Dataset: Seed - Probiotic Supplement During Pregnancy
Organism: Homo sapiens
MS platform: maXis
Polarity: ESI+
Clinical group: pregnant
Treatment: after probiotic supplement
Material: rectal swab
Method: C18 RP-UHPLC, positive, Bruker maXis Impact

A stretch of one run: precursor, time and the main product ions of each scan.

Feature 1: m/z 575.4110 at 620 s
{87.0434   47%; 99.0797   29%; 108.0846   74%; 115.0742   31%; 117.0903   100%; 137.1060   21%; 157.1212   48%; 166.1267   28%; 175.1315   53%; 233.1743   32%; 313.1973   25%; 331.2106   17%; 389.2502   74%; 390.2495   17%; 447.2929   85%; 505.3339   64%; 563.3780   47%; 564.3866   20%}

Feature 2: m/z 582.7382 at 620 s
{117.0900   45%; 175.1324   35%; 313.1995   60%; 331.2093   33%; 351.2244   39%; 371.2400   31%; 380.2472   64%; 389.2525   86%; 409.2673   70%; 409.7698   38%; 438.2874   66%; 438.7867   30%; 447.2946   100%; 467.3096   54%; 496.3295   39%; 496.8347   33%; 505.3336   47%; 563.3771   33%}

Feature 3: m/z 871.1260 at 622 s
{115.0744   37%; 117.0908   93%; 157.1009   46%; 175.1313   73%; 186.1232   87%; 215.1447   37%; 233.1747   44%; 273.1875   48%; 389.2492   100%; 447.2976   84%; 505.3328   72%; 563.3789   92%; 621.4252   84%; 679.4633   84%; 680.4580   38%; 737.5024   86%; 795.5551   65%; 853.5947   51%}

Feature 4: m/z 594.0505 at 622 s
{142.9364   8%; 174.0699   4%; 175.0676   3%; 209.0331   3%; 247.0482   4%; 249.0643   4%; 307.1032   3%; 365.1418   4%; 423.1902   4%; 447.2906   4%; 505.3369   4%; 539.2772   3%; 590.0632   3%; 590.3981   26%; 590.7333   100%; 591.0664   53%; 591.4054   14%; 591.7364   5%}

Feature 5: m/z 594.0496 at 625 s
{99.0810   8%; 115.0751   11%; 117.0896   13%; 142.9380   42%; 175.1344   12%; 249.0492   8%; 331.2092   9%; 365.1545   11%; 371.2394   8%; 423.1906   8%; 447.2912   15%; 505.3341   22%; 563.3770   12%; 590.3978   31%; 590.7333   100%; 591.0704   72%; 591.4026   28%; 591.7272   9%}

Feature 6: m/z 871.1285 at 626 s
{99.0803   81%; 117.0900   93%; 159.1375   53%; 175.1339   100%; 186.1230   37%; 331.2093   34%; 365.1363   35%; 389.2492   89%; 447.2941   70%; 505.3323   47%; 564.3816   37%; 621.4195   84%; 679.4606   88%; 680.4665   63%; 737.5018   54%; 738.4933   35%; 795.5543   46%; 854.5885   39%}

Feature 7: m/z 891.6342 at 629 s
{115.0746   74%; 117.0904   90%; 157.1194   48%; 175.1317   73%; 186.1237   52%; 233.1750   51%; 387.2354   46%; 389.2524   91%; 445.2798   42%; 447.2930   100%; 505.3358   70%; 563.3769   71%; 619.4027   43%; 621.4203   83%; 679.4594   89%; 737.5058   81%; 795.5446   65%; 853.5875   48%}

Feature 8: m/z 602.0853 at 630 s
{115.0746   47%; 117.0904   67%; 157.1026   35%; 175.1315   42%; 186.1232   37%; 313.2004   38%; 331.2084   50%; 342.2174   33%; 380.2448   73%; 389.2547   84%; 409.2663   71%; 438.2875   85%; 438.7890   61%; 445.2776   38%; 447.2954   100%; 467.3091   85%; 496.3303   45%; 505.3386   42%}

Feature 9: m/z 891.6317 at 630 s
{115.0747   67%; 117.0899   100%; 157.1039   45%; 157.1207   50%; 175.1321   80%; 186.1225   52%; 233.1740   56%; 389.2539   73%; 447.2947   85%; 505.3344   97%; 563.3778   68%; 621.4183   87%; 679.4622   85%; 737.5022   68%; 795.5475   64%; 853.5890   57%; 888.1002   60%; 888.6068   43%}

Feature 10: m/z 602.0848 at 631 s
{115.0739   36%; 117.0909   51%; 175.1328   46%; 351.2239   28%; 371.2394   33%; 380.2443   52%; 389.2505   69%; 409.2658   71%; 409.7708   38%; 438.2871   67%; 438.7910   33%; 447.2934   100%; 448.2953   27%; 467.3107   56%; 496.3307   37%; 505.3343   56%; 525.3514   29%; 563.3762   25%}

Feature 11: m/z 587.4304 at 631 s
{59.0515   7%; 79.0630   14%; 87.0439   56%; 97.0632   7%; 99.0792   27%; 101.0953   10%; 108.0872   8%; 115.0759   38%; 117.0911   100%; 118.0948   6%; 137.1073   9%; 157.1226   43%; 173.1153   6%; 175.1331   64%; 176.1344   9%; 233.1733   19%; 263.1663   7%; 558.0168   22%}

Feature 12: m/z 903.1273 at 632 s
{117.0908   1%; 157.1233   1%; 175.1328   1%; 186.1222   1%; 389.2503   1%; 447.2949   2%; 505.3371   2%; 563.3826   1%; 564.3787   1%; 621.4178   2%; 679.4654   2%; 737.5038   1%; 738.5080   1%; 795.5432   1%; 796.5584   1%; 853.5915   1%; 901.6185   13%; 903.1274   100%}

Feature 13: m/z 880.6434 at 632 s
{87.0435   23%; 99.0799   26%; 108.0851   59%; 115.0746   41%; 117.0900   100%; 118.0938   9%; 137.1061   32%; 157.1213   43%; 159.1390   8%; 166.1270   23%; 175.1321   97%; 176.1357   14%; 231.1577   8%; 233.1740   36%; 234.1783   9%; 291.2162   16%; 367.2720   13%; 425.3113   10%}

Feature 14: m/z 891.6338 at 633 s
{115.0749   32%; 117.0910   100%; 157.1033   32%; 157.1209   40%; 175.1324   83%; 186.1234   42%; 233.1739   46%; 389.2513   60%; 447.2922   75%; 505.3366   66%; 563.3785   67%; 621.4200   68%; 679.4629   65%; 737.5045   66%; 795.5463   52%; 853.5893   32%; 888.1051   45%; 888.6061   33%}

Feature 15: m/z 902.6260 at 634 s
{117.0905   2%; 157.1011   1%; 157.1223   1%; 175.1324   1%; 186.1236   1%; 215.1442   1%; 233.1728   1%; 389.2526   1%; 447.2940   2%; 505.3344   2%; 563.3785   2%; 621.4185   2%; 679.4614   2%; 680.4716   1%; 737.5052   1%; 795.5450   1%; 853.5886   1%; 902.6248   100%}

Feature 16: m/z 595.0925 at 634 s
{81.0307   28%; 87.0435   59%; 99.0799   55%; 108.0853   99%; 115.0747   51%; 117.0906   100%; 137.1066   36%; 157.1216   51%; 166.1276   34%; 175.1324   80%; 233.1751   31%; 331.2084   24%; 389.2526   73%; 429.2815   20%; 447.2932   91%; 505.3357   73%; 506.3435   22%; 563.3756   44%}

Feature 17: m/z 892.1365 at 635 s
{99.0801   38%; 115.0744   33%; 117.0903   100%; 157.1027   44%; 157.1207   45%; 175.1322   94%; 186.1236   51%; 233.1734   41%; 389.2520   73%; 447.2937   82%; 505.3339   72%; 563.3768   77%; 621.4201   72%; 622.4205   29%; 679.4617   69%; 737.5021   68%; 795.5479   54%; 853.5873   36%}

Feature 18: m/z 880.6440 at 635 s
{87.0433   20%; 99.0795   21%; 101.0941   14%; 108.0851   76%; 115.0744   58%; 117.0899   100%; 118.0927   10%; 137.1058   34%; 157.1217   47%; 159.1374   11%; 166.1265   21%; 175.1322   100%; 204.1523   9%; 233.1748   49%; 234.1779   10%; 291.2167   17%; 367.2686   16%; 425.3099   12%}

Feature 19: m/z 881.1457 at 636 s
{87.0433   23%; 99.0795   34%; 101.0947   10%; 108.0850   51%; 115.0747   48%; 117.0902   100%; 118.0945   10%; 137.1062   36%; 157.1209   40%; 166.1270   19%; 175.1323   81%; 176.1348   7%; 195.1489   7%; 233.1740   46%; 291.2157   11%; 309.2263   8%; 367.2686   13%; 425.3119   11%}

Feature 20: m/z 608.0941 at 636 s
{117.0905   40%; 155.0783   57%; 174.0717   73%; 175.0719   33%; 203.0937   65%; 204.0887   42%; 232.1151   80%; 233.1115   47%; 249.0637   33%; 261.1363   33%; 313.1971   34%; 389.2522   100%; 409.2661   38%; 438.2871   50%; 447.2925   52%; 467.3119   44%; 505.3389   92%; 563.3713   57%}

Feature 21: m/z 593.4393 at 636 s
{81.0309   19%; 87.0436   68%; 99.0800   55%; 108.0852   88%; 115.0745   55%; 117.0907   100%; 137.1052   45%; 157.1217   63%; 166.1277   30%; 175.1316   78%; 233.1748   43%; 331.2065   23%; 389.2510   63%; 447.2931   84%; 448.2968   25%; 505.3341   72%; 563.3777   53%; 564.3784   16%}

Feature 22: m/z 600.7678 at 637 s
{117.0906   62%; 157.1025   30%; 175.1323   31%; 313.2007   35%; 331.2086   33%; 351.2250   41%; 380.2456   79%; 389.2520   90%; 409.2660   81%; 409.7677   28%; 438.2867   72%; 438.7888   43%; 447.2926   100%; 467.3088   69%; 467.8096   31%; 505.3336   54%; 525.3468   32%; 563.3762   49%}

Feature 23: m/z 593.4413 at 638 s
{81.0306   20%; 87.0434   76%; 99.0810   41%; 108.0853   91%; 115.0746   67%; 117.0903   100%; 137.1064   45%; 157.1220   57%; 175.1325   47%; 195.1480   22%; 233.1744   36%; 331.2104   25%; 389.2509   58%; 429.2830   24%; 447.2942   81%; 448.2980   24%; 505.3383   63%; 563.3784   55%}

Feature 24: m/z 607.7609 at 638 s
{99.0804   44%; 154.0549   43%; 155.0770   61%; 174.0701   74%; 175.1333   68%; 203.0898   39%; 233.1078   41%; 313.1952   37%; 371.2447   38%; 380.2466   68%; 389.2537   80%; 409.2638   62%; 409.7712   50%; 423.1850   37%; 438.2915   63%; 447.2948   100%; 505.3416   75%; 563.3773   49%}

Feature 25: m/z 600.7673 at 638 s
{117.0906   59%; 175.1321   39%; 186.1230   32%; 313.1987   36%; 331.2096   36%; 351.2290   52%; 380.2464   60%; 380.7441   33%; 389.2508   100%; 409.2691   84%; 409.7673   36%; 438.2885   88%; 438.7916   36%; 447.2944   87%; 467.3073   60%; 496.3266   39%; 505.3358   55%; 563.3790   35%}

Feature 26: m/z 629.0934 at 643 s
{73.0461   1%; 117.0917   3%; 155.0770   2%; 203.0943   2%; 261.1342   2%; 317.1751   2%; 355.0702   4%; 356.0717   1%; 359.0316   2%; 371.0998   1%; 389.2504   2%; 409.2615   2%; 447.2922   3%; 505.3340   2%; 525.3418   1%; 563.3859   2%; 621.4219   2%; 629.0945   100%}

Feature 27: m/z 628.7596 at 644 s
{117.0906   3%; 174.0707   2%; 175.1299   2%; 203.0902   1%; 232.1142   2%; 331.2076   1%; 355.0727   3%; 380.2480   2%; 389.2533   2%; 409.2671   2%; 409.7670   2%; 445.2793   1%; 447.2896   2%; 496.3260   2%; 563.3746   2%; 564.3834   2%; 621.4231   3%; 628.7587   100%}

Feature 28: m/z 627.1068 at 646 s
{115.0744   11%; 117.0907   28%; 174.0726   26%; 203.0923   22%; 232.1103   12%; 249.0670   11%; 380.2456   15%; 389.2536   23%; 409.2670   22%; 438.2838   12%; 447.2928   26%; 467.3085   17%; 496.3298   15%; 505.3328   21%; 563.3716   18%; 621.4282   23%; 624.0342   100%; 625.0394   16%}

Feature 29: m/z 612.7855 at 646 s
{81.0309   21%; 87.0440   54%; 99.0797   46%; 108.0849   95%; 115.0748   57%; 117.0900   100%; 137.1060   37%; 157.1211   56%; 166.1265   29%; 175.1324   75%; 233.1739   46%; 331.2089   25%; 389.2502   61%; 447.2933   86%; 505.3344   51%; 563.3746   47%; 609.3409   35%; 610.3441   28%}

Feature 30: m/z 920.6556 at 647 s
{99.0806   44%; 115.0748   57%; 117.0906   100%; 157.1008   47%; 157.1216   50%; 175.1316   76%; 186.1223   67%; 233.1738   63%; 389.2512   66%; 447.2925   80%; 505.3367   70%; 563.3746   51%; 621.4184   71%; 679.4642   71%; 737.5049   66%; 795.5412   56%; 853.5846   46%; 917.1247   78%}
